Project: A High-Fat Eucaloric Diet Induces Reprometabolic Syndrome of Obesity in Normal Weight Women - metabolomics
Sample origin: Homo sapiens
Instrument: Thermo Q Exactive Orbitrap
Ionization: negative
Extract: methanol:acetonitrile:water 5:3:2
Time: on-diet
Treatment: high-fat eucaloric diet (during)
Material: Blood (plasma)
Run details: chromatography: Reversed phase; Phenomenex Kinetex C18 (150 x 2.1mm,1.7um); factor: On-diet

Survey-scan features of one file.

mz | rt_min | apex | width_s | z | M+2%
341.109 | 0.65 | 8.3e4 | 2 | - | -
344.075 | 0.65 | 8.3e4 | 2 | - | -
321.081 | 0.65 | 7.7e4 | 2 | - | -
254.044 | 0.65 | 7.7e4 | 2 | - | -
99.044 | 0.65 | 7.3e4 | 4 | - | -
170.043 | 0.65 | 5.7e4 | 2 | - | -
424.032 | 0.65 | 5.6e4 | 2 | - | -
217.048 | 0.65 | 5.1e4 | 2 | - | -
116.045 | 0.65 | 3.0e4 | 1 | - | -
282.120 | 0.65 | 1.4e5 | 1 | - | -
144.066 | 0.65 | 1.1e5 | 2 | - | -
226.057 | 0.65 | 8.3e4 | 2 | - | -
157.036 | 0.65 | 5.6e4 | 2 | - | -
132.065 | 0.65 | 4.1e4 | 3 | - | -
340.162 | 0.66 | 1.3e5 | 1 | - | -
306.168 | 0.66 | 1.0e5 | 1 | - | -
381.102 | 0.66 | 9.9e4 | 2 | - | -
151.060 | 0.66 | 8.4e4 | 3 | - | -
261.979 | 0.66 | 5.6e4 | 5 | - | -
144.029 | 0.66 | 4.1e4 | 5 | - | -
242.052 | 0.66 | 3.9e4 | 2 | - | -
207.051 | 0.66 | 3.9e4 | 2 | - | -
109.028 | 0.66 | 2.8e4 | 1 | - | -
221.067 | 0.66 | 2.8e4 | 1 | - | -
367.106 | 0.66 | 4.5e5 | 2 | - | -
206.103 | 0.66 | 2.9e5 | 1 | - | -
199.037 | 0.66 | 2.1e5 | 1 | - | -
366.109 | 0.66 | 9.9e4 | 2 | - | -
176.092 | 0.66 | 9.6e4 | 2 | - | -
196.074 | 0.66 | 9.4e4 | 1 | - | -
142.050 | 0.66 | 8.0e4 | 4 | - | -
222.098 | 0.66 | 7.6e4 | 2 | - | -
151.039 | 0.66 | 7.4e4 | 1 | - | -
262.987 | 0.66 | 6.6e4 | 2 | - | -
488.036 | 0.66 | 5.8e4 | 5 | - | -
162.076 | 0.66 | 3.4e4 | 3 | - | -
183.027 | 0.66 | 2.5e4 | 3 | - | -
247.044 | 0.66 | 2.0e4 | 3 | - | -
151.025 | 0.67 | 1.6e5 | 2 | - | -
182.046 | 0.67 | 7.7e4 | 1 | - | -
146.081 | 0.67 | 4.4e5 | 3 | - | -
135.030 | 0.67 | 3.9e5 | 2 | - | -
259.010 | 0.67 | 3.3e5 | 1 | - | -
279.039 | 0.67 | 1.8e5 | 3 | - | -
328.108 | 0.67 | 1.4e5 | 1 | - | -
245.078 | 0.67 | 7.6e4 | 1 | - | -
145.086 | 0.67 | 7.5e4 | 1 | - | -
117.067 | 0.67 | 7.3e4 | 1 | - | -
140.009 | 0.67 | 6.9e4 | 2 | - | -
134.027 | 0.67 | 6.7e4 | 1 | - | -
289.068 | 0.67 | 5.5e4 | 1 | - | -
155.070 | 0.67 | 3.9e4 | 3 | - | -
128.071 | 0.68 | 4.4e5 | 1 | - | -
100.932 | 0.68 | 3.2e5 | 3 | - | -
310.151 | 0.68 | 2.2e5 | 2 | - | -
171.102 | 0.68 | 2.0e5 | 2 | - | -
101.059 | 0.68 | 1.9e5 | 13 | - | -
157.086 | 0.68 | 1.7e5 | 2 | - | -
159.102 | 0.68 | 1.4e5 | 1 | - | -
143.070 | 0.68 | 1.3e5 | 3 | - | -
202.048 | 0.68 | 1.2e5 | 2 | - | -
160.892 | 0.68 | 1.2e5 | 53 | - | -
198.074 | 0.68 | 1.1e5 | 1 | - | -
156.894 | 0.68 | 1.1e5 | 54 | - | -
403.069 | 0.68 | 8.4e4 | 2 | - | -
164.895 | 0.68 | 6.9e4 | 52 | - | -
212.059 | 0.68 | 6.7e4 | 2 | - | -
334.126 | 0.68 | 6.4e4 | 2 | - | -
142.995 | 0.68 | 5.8e4 | 4 | - | -
303.084 | 0.68 | 5.8e4 | 1 | - | -
238.025 | 0.68 | 5.8e4 | 1 | - | -
161.099 | 0.68 | 5.4e4 | 7 | - | -
184.058 | 0.68 | 5.2e4 | 1 | - | -
141.091 | 0.68 | 4.8e4 | 1 | - | -
149.060 | 0.68 | 4.6e4 | 2 | - | -
205.052 | 0.68 | 4.5e4 | 3 | - | -
262.070 | 0.68 | 4.4e4 | 1 | - | -
171.946 | 0.68 | 4.3e4 | 3 | - | -
150.039 | 0.68 | 4.1e4 | 2 | - | -
319.008 | 0.68 | 4.1e4 | 5 | - | -
169.017 | 0.68 | 4.1e4 | 3 | - | -
156.064 | 0.68 | 3.8e4 | 3 | - | -
153.066 | 0.68 | 3.7e4 | 6 | - | -
125.071 | 0.68 | 3.5e4 | 5 | - | -
463.094 | 0.68 | 3.4e4 | 2 | - | -
127.075 | 0.68 | 3.3e4 | 3 | - | -
122.024 | 0.68 | 3.2e4 | 7 | - | -
352.997 | 0.68 | 3.2e4 | 4 | - | -
139.000 | 0.68 | 3.2e4 | 4 | - | -
185.042 | 0.68 | 2.3e4 | 3 | - | -
92.974 | 0.68 | 2.2e4 | 11 | - | -
130.943 | 0.69 | 4.0e5 | 3 | - | -
346.011 | 0.69 | 2.8e5 | 9 | 1 | -
153.016 | 0.69 | 1.6e5 | 5 | - | -
285.003 | 0.69 | 1.1e5 | 8 | 1 | -
201.038 | 0.69 | 1.1e5 | 5 | - | -
283.030 | 0.69 | 6.7e4 | 3 | - | -
92.927 | 0.69 | 6.6e4 | 3 | - | -
121.030 | 0.69 | 6.5e4 | 3 | - | -
93.000 | 0.69 | 4.1e4 | 3 | - | -
237.015 | 0.69 | 4.1e4 | 5 | - | -
134.046 | 0.69 | 4.0e4 | 2 | - | -
141.003 | 0.69 | 4.0e4 | 5 | - | -
131.943 | 0.69 | 3.9e4 | 3 | - | -
221.082 | 0.69 | 3.1e4 | 1 | - | -
108.044 | 0.69 | 2.7e4 | 4 | - | -
132.945 | 0.69 | 2.0e4 | 4 | - | -
161.893 | 0.69 | 6.6e4 | 53 | - | -
546.040 | 0.69 | 4.0e4 | 2 | - | -
287.994 | 0.69 | 3.8e4 | 5 | - | -
382.956 | 0.69 | 2.8e4 | 2 | - | -
143.915 | 0.70 | 3.2e5 | 5 | - | -
381.978 | 0.70 | 2.8e5 | 7 | 1 | 9
283.994 | 0.70 | 2.4e5 | 9 | - | -
321.967 | 0.70 | 1.9e5 | 3 | - | -
288.001 | 0.70 | 1.8e5 | 7 | 1 | -
162.893 | 0.70 | 1.7e5 | 53 | - | -
99.005 | 0.70 | 1.7e5 | 6 | - | -
160.935 | 0.70 | 1.2e5 | 4 | - | -
132.899 | 0.70 | 1.2e5 | 26 | - | -
116.971 | 0.70 | 1.1e5 | 3 | - | -
331.995 | 0.70 | 1.1e5 | 8 | - | -
171.048 | 0.70 | 1.1e5 | 3 | - | -
158.892 | 0.70 | 8.2e4 | 51 | - | -
120.055 | 0.70 | 7.3e4 | 6 | - | -
318.016 | 0.70 | 6.8e4 | 3 | - | -
178.972 | 0.70 | 5.1e4 | 5 | - | -
128.971 | 0.70 | 4.8e4 | 2 | - | -
154.927 | 0.70 | 4.6e4 | 5 | - | -
196.895 | 0.70 | 4.2e4 | 18 | - | -
152.886 | 0.70 | 4.2e4 | 6 | - | -
118.968 | 0.70 | 4.1e4 | 4 | - | -
138.986 | 0.70 | 4.1e4 | 4 | - | -
159.938 | 0.70 | 3.9e4 | 4 | - | -
441.060 | 0.70 | 3.9e4 | 3 | - | -
129.066 | 0.70 | 3.8e4 | 8 | - | -
144.915 | 0.70 | 3.6e4 | 4 | - | -
81.044 | 0.70 | 3.3e4 | 5 | - | -
79.029 | 0.70 | 3.3e4 | 7 | - | -
342.998 | 0.70 | 3.3e4 | 5 | - | -
573.995 | 0.70 | 3.0e4 | 2 | - | -
316.890 | 0.70 | 2.9e4 | 7 | - | -
117.003 | 0.70 | 2.7e4 | 4 | - | -
238.913 | 0.70 | 2.6e4 | 3 | - | -
142.061 | 0.70 | 2.3e4 | 14 | - | -
361.959 | 0.70 | 2.3e4 | 3 | - | -
443.920 | 0.70 | 2.2e4 | 7 | - | -
187.905 | 0.70 | 1.9e4 | 3 | - | -
199.170 | 0.70 | 1.9e4 | 8 | - | -
330.034 | 0.70 | 1.8e4 | 6 | - | -
176.043 | 0.71 | 1.3e5 | 8 | - | -
150.889 | 0.71 | 1.2e5 | 8 | - | -
403.926 | 0.71 | 8.9e4 | 6 | - | -
160.061 | 0.71 | 6.6e4 | 7 | - | -
197.054 | 0.71 | 6.1e4 | 8 | - | -
118.898 | 0.71 | 5.8e4 | 8 | - | -
105.044 | 0.71 | 5.8e4 | 6 | - | -
325.982 | 0.71 | 5.4e4 | 5 | - | -
99.055 | 0.71 | 3.1e4 | 7 | - | -
124.039 | 0.71 | 2.2e4 | 9 | - | -
171.077 | 0.71 | 2.1e4 | 7 | - | -
67.029 | 0.71 | 2.0e4 | 53 | - | -
85.039 | 0.71 | 2.2e5 | 9 | - | -
100.984 | 0.71 | 1.4e5 | 14 | - | -
174.886 | 0.71 | 3.6e4 | 33 | - | -
118.950 | 0.71 | 2.8e4 | 7 | - | -
109.995 | 0.71 | 2.5e4 | 4 | - | -
94.976 | 0.71 | 2.3e4 | 10 | - | -
138.889 | 0.71 | 2.2e4 | 17 | - | -
74.960 | 0.72 | 4.5e4 | 14 | - | -
198.954 | 0.72 | 3.9e4 | 5 | - | -
118.941 | 0.72 | 3.3e4 | 15 | - | -
144.974 | 0.72 | 2.3e4 | 4 | - | -
403.960 | 0.73 | 2.6e4 | 6 | - | -
186.973 | 0.73 | 4.4e4 | 5 | - | -
148.988 | 0.74 | 7.6e4 | 5 | - | -
217.854 | 0.76 | 5.1e4 | 25 | - | -
196.902 | 0.76 | 4.4e4 | 41 | - | -
168.910 | 0.76 | 3.0e4 | 28 | - | -
236.992 | 0.76 | 2.4e4 | 17 | - | -
152.970 | 0.76 | 2.0e4 | 11 | - | -
294.831 | 0.77 | 8.6e4 | 16 | - | -
200.858 | 0.77 | 2.7e4 | 18 | - | -
216.854 | 0.78 | 2.2e5 | 35 | - | -
195.905 | 0.78 | 2.1e5 | 42 | - | -
192.911 | 0.78 | 6.6e4 | 34 | - | -
222.976 | 0.78 | 2.4e4 | 22 | - | -
132.922 | 0.79 | 2.2e5 | 16 | - | -
168.077 | 0.80 | 3.5e4 | 19 | - | -
226.075 | 0.81 | 3.7e4 | 8 | - | -
170.079 | 0.82 | 2.5e4 | 6 | - | -
461.965 | 0.82 | 2.3e4 | 19 | - | -
130.092 | 0.82 | 1.9e4 | 6 | - | -
130.081 | 0.82 | 1.8e4 | 7 | - | -
210.921 | 0.85 | 2.7e4 | 43 | - | -
130.956 | 0.87 | 3.8e4 | 27 | - | -
214.859 | 0.87 | 2.4e4 | 21 | - | -
174.946 | 0.88 | 1.1e5 | 27 | - | -
208.961 | 0.88 | 1.8e4 | 23 | - | -
154.935 | 0.89 | 2.3e4 | 25 | - | -
172.993 | 0.89 | 2.1e4 | 15 | - | -
152.938 | 0.90 | 5.8e4 | 45 | - | -
212.002 | 0.90 | 3.9e4 | 8 | - | -
157.005 | 0.91 | 2.2e4 | 52 | - | -
174.055 | 0.92 | 3.7e4 | 7 | - | -
80.000 | 0.94 | 2.2e4 | 29 | - | -
240.871 | 0.95 | 4.6e4 | 45 | - | -
221.958 | 0.95 | 3.9e4 | 43 | - | -
196.885 | 0.95 | 3.5e4 | 40 | - | -
256.847 | 0.95 | 3.4e4 | 39 | - | -
295.831 | 0.95 | 3.2e4 | 14 | - | -
153.018 | 0.98 | 4.3e4 | 5 | - | -
113.071 | 1.01 | 2.5e4 | 19 | - | -
243.909 | 1.03 | 3.9e4 | 36 | - | -
191.057 | 1.03 | 2.0e4 | 33 | - | -
117.931 | 1.03 | 1.8e4 | 11 | - | -
114.933 | 1.03 | 4.5e5 | 13 | - | -
145.051 | 1.03 | 2.9e4 | 20 | - | -
237.871 | 1.04 | 3.3e4 | 44 | - | -
177.967 | 1.04 | 2.7e4 | 44 | - | -
160.051 | 1.04 | 2.7e4 | 12 | - | -
230.916 | 1.04 | 1.8e4 | 34 | - | -
168.041 | 1.05 | 2.8e4 | 44 | - | -
94.040 | 1.05 | 1.8e4 | 40 | - | -
116.923 | 1.06 | 6.3e4 | 23 | - | -
93.008 | 1.06 | 6.0e4 | 39 | - | -
121.051 | 1.06 | 2.2e4 | 43 | - | -
131.035 | 1.06 | 2.1e4 | 10 | - | -
159.040 | 1.06 | 2.0e4 | 42 | - | -
153.030 | 1.09 | 3.6e4 | 41 | - | -
236.971 | 1.09 | 3.6e4 | 44 | - | -
137.046 | 1.09 | 3.2e4 | 28 | - | -
174.961 | 1.12 | 3.2e4 | 39 | - | -
232.059 | 1.12 | 2.7e4 | 13 | - | -
234.872 | 1.17 | 3.1e4 | 44 | - | -
144.922 | 1.17 | 2.9e4 | 39 | - | -
147.044 | 1.17 | 2.7e4 | 13 | - | -
204.064 | 1.17 | 2.4e4 | 13 | - | -
160.938 | 1.17 | 2.1e4 | 36 | - | -
131.035 | 1.17 | 2.1e4 | 3 | - | -
247.886 | 1.17 | 1.9e4 | 38 | - | -
130.013 | 1.17 | 1.8e4 | 38 | - | -
76.969 | 1.18 | 2.8e5 | 46 | - | -
118.926 | 1.18 | 2.8e5 | 33 | - | -
156.000 | 1.18 | 8.9e4 | 50 | - | -
141.029 | 1.18 | 6.2e4 | 41 | - | -
211.919 | 1.18 | 2.4e4 | 34 | - | -
142.982 | 1.18 | 2.1e4 | 39 | - | -
260.060 | 1.18 | 2.0e4 | 13 | - | -
208.934 | 1.18 | 1.9e4 | 35 | - | -
77.968 | 1.18 | 1.9e4 | 17 | - | -
100.998 | 1.19 | 2.0e5 | 10 | - | -
97.003 | 1.19 | 5.2e4 | 38 | - | -
127.014 | 1.19 | 4.4e4 | 42 | - | -
99.990 | 1.19 | 3.5e4 | 5 | - | -
94.003 | 1.19 | 3.2e4 | 35 | - | -
66.008 | 1.19 | 2.9e4 | 43 | - | -
161.913 | 1.19 | 2.2e4 | 37 | - | -
111.019 | 1.19 | 2.0e5 | 44 | - | -
90.018 | 1.19 | 8.6e4 | 44 | - | -
114.030 | 1.19 | 2.8e4 | 38 | - | -
80.024 | 1.19 | 2.2e4 | 30 | - | -
99.027 | 1.20 | 2.7e4 | 30 | - | -
142.025 | 1.20 | 2.2e4 | 37 | - | -
112.014 | 1.20 | 1.9e4 | 39 | - | -
92.024 | 1.21 | 3.9e5 | 32 | - | -
165.074 | 1.21 | 1.2e5 | 13 | - | -
128.045 | 1.21 | 2.9e4 | 43 | - | -
187.006 | 1.23 | 3.1e5 | 16 | 1 | -
154.946 | 1.23 | 2.4e5 | 42 | - | -
173.957 | 1.23 | 2.0e5 | 42 | - | -
220.960 | 1.23 | 4.3e4 | 40 | - | -
271.941 | 1.23 | 3.1e4 | 40 | - | -
275.881 | 1.23 | 2.0e4 | 33 | - | -
171.040 | 1.23 | 1.8e4 | 39 | - | -
222.956 | 1.23 | 1.8e4 | 41 | - | -
112.003 | 1.24 | 4.2e4 | 39 | - | -
293.892 | 1.24 | 1.8e4 | 31 | - | -
242.873 | 1.26 | 2.0e4 | 43 | - | -
116.931 | 1.27 | 5.5e4 | 33 | - | -
99.990 | 1.27 | 3.3e4 | 4 | - | -
109.003 | 1.27 | 2.5e4 | 40 | - | -
100.998 | 1.29 | 2.0e5 | 4 | - | -
124.014 | 1.29 | 4.8e4 | 19 | - | -
116.932 | 1.31 | 6.5e4 | 47 | - | -
155.946 | 1.31 | 2.4e4 | 40 | - | -
197.903 | 1.31 | 2.4e4 | 41 | - | -
174.954 | 1.32 | 1.7e5 | 42 | - | -
116.924 | 1.32 | 6.3e4 | 5 | - | -
238.870 | 1.32 | 3.3e4 | 42 | - | -
114.038 | 1.32 | 2.9e4 | 36 | - | -
310.903 | 1.32 | 2.6e4 | 35 | - | -
106.013 | 1.32 | 2.5e4 | 41 | - | -
118.931 | 1.34 | 9.3e4 | 46 | - | -
118.013 | 1.34 | 2.4e4 | 34 | - | -
92.024 | 1.36 | 4.3e5 | 11 | - | -
85.003 | 1.36 | 3.8e5 | 42 | - | -
95.979 | 1.36 | 2.5e5 | 45 | - | -
122.035 | 1.36 | 2.2e5 | 21 | - | -
96.976 | 1.36 | 1.6e5 | 38 | - | -
88.003 | 1.36 | 8.4e4 | 42 | - | -
156.998 | 1.36 | 7.1e4 | 50 | - | -
115.014 | 1.36 | 6.9e4 | 38 | - | -
96.983 | 1.36 | 4.3e4 | 46 | - | -
169.908 | 1.36 | 3.9e4 | 42 | - | -
126.018 | 1.36 | 3.7e4 | 41 | - | -
156.040 | 1.36 | 3.4e4 | 36 | - | -
141.985 | 1.36 | 3.3e4 | 31 | - | -
139.014 | 1.36 | 2.8e4 | 39 | - | -
122.974 | 1.36 | 2.6e4 | 45 | - | -
104.017 | 1.36 | 2.5e4 | 21 | - | -
239.871 | 1.36 | 2.2e4 | 44 | - | -
110.974 | 1.36 | 2.0e4 | 8 | - | -
236.870 | 1.36 | 2.0e4 | 43 | - | -
180.041 | 1.36 | 1.9e4 | 39 | - | -
154.025 | 1.36 | 1.9e4 | 32 | - | -
232.979 | 1.37 | 8.3e4 | 41 | - | -
232.925 | 1.37 | 8.3e4 | 38 | - | -
158.938 | 1.37 | 8.0e4 | 42 | - | -
257.925 | 1.37 | 5.1e4 | 40 | - | -
234.920 | 1.37 | 3.0e4 | 33 | - | -
156.943 | 1.37 | 2.1e4 | 40 | - | -
290.895 | 1.37 | 2.0e4 | 32 | - | -
136.014 | 1.37 | 2.1e4 | 36 | - | -
194.939 | 1.41 | 1.7e5 | 9 | - | -
156.920 | 1.41 | 1.1e5 | 19 | - | -
138.909 | 1.41 | 9.8e4 | 8 | - | -
272.884 | 1.41 | 8.1e4 | 26 | - | -
116.924 | 1.41 | 5.3e4 | 5 | - | -
254.907 | 1.41 | 2.7e4 | 9 | - | -
136.969 | 1.41 | 2.3e4 | 13 | - | -
195.939 | 1.41 | 2.0e4 | 5 | - | -
219.077 | 1.41 | 2.0e4 | 8 | - | -
234.898 | 1.41 | 1.9e4 | 9 | - | -
162.959 | 1.42 | 2.5e5 | 3 | - | -
156.954 | 1.42 | 1.9e5 | 3 | - | -
240.945 | 1.42 | 1.2e5 | 5 | - | -
254.961 | 1.42 | 9.8e4 | 8 | - | -
178.902 | 1.42 | 9.2e4 | 3 | - | -
200.944 | 1.42 | 4.9e4 | 3 | - | -
178.962 | 1.42 | 4.5e4 | 26 | - | -
222.927 | 1.42 | 4.2e4 | 3 | - | -
234.932 | 1.42 | 4.1e4 | 3 | - | -
180.926 | 1.42 | 3.9e4 | 3 | - | -
166.957 | 1.42 | 2.8e4 | 3 | - | -
174.920 | 1.42 | 2.7e4 | 3 | - | -
116.961 | 1.42 | 2.7e4 | 9 | - | -
314.928 | 1.42 | 2.4e4 | 6 | - | -
276.943 | 1.42 | 2.3e4 | 4 | - | -
300.912 | 1.42 | 2.1e4 | 5 | - | -
228.932 | 1.43 | 1.3e5 | 3 | - | -
188.939 | 1.43 | 8.7e4 | 3 | - | -
204.970 | 1.43 | 8.5e4 | 4 | - | -
122.966 | 1.43 | 4.0e4 | 4 | - | -
244.875 | 1.43 | 3.9e4 | 3 | - | -
272.922 | 1.43 | 1.9e4 | 2 | - | -
168.972 | 1.43 | 4.5e4 | 3 | - | -
182.988 | 1.43 | 4.2e4 | 4 | - | -
294.904 | 1.43 | 3.9e4 | 2 | - | -
270.943 | 1.43 | 3.5e4 | 3 | - | -
144.974 | 1.43 | 3.3e4 | 4 | - | -
164.977 | 1.43 | 2.2e4 | 4 | - | -
206.950 | 1.43 | 2.2e4 | 2 | - | -
190.954 | 1.44 | 3.1e5 | 3 | - | -
184.949 | 1.44 | 2.2e5 | 4 | - | -
256.927 | 1.44 | 9.3e4 | 3 | - | -
198.965 | 1.44 | 8.6e4 | 5 | - | -
163.967 | 1.44 | 4.5e4 | 5 | - | -
262.928 | 1.44 | 3.8e4 | 4 | - | -
164.964 | 1.44 | 3.0e4 | 5 | - | -
224.942 | 1.44 | 2.9e4 | 3 | - | -
322.949 | 1.44 | 2.2e4 | 4 | - | -
308.933 | 1.44 | 1.9e4 | 3 | - | -
334.897 | 1.44 | 1.8e4 | 2 | - | -
286.938 | 1.45 | 2.4e5 | 3 | - | -
258.943 | 1.45 | 1.7e5 | 3 | - | -
230.955 | 1.45 | 8.5e4 | 3 | - | -
324.915 | 1.45 | 7.8e4 | 2 | - | -
206.898 | 1.45 | 7.3e4 | 4 | - | -
392.902 | 1.45 | 5.1e4 | 2 | - | -
296.920 | 1.45 | 3.7e4 | 2 | - | -
252.938 | 1.45 | 3.1e4 | 4 | - | -
208.921 | 1.45 | 2.4e4 | 2 | - | -
246.891 | 1.45 | 2.3e4 | 3 | - | -
178.980 | 1.45 | 1.8e4 | 6 | - | -
152.977 | 1.45 | 3.7e5 | 4 | - | -
220.965 | 1.45 | 1.7e5 | 3 | - | -
128.979 | 1.45 | 1.2e5 | 4 | - | -
326.930 | 1.45 | 1.1e5 | 3 | - | -
102.955 | 1.45 | 1.1e5 | 4 | - | -
272.959 | 1.45 | 7.2e4 | 3 | - | -
184.915 | 1.45 | 6.2e4 | 4 | - | -
150.961 | 1.45 | 5.8e4 | 3 | - | -
104.952 | 1.45 | 4.2e4 | 3 | - | -
274.886 | 1.45 | 3.4e4 | 3 | - | -
220.913 | 1.45 | 3.2e4 | 5 | - | -
177.983 | 1.45 | 2.7e4 | 6 | - | -
338.930 | 1.45 | 2.7e4 | 3 | - | -
364.907 | 1.45 | 2.3e4 | 2 | - | -
344.931 | 1.45 | 1.9e4 | 4 | - | -
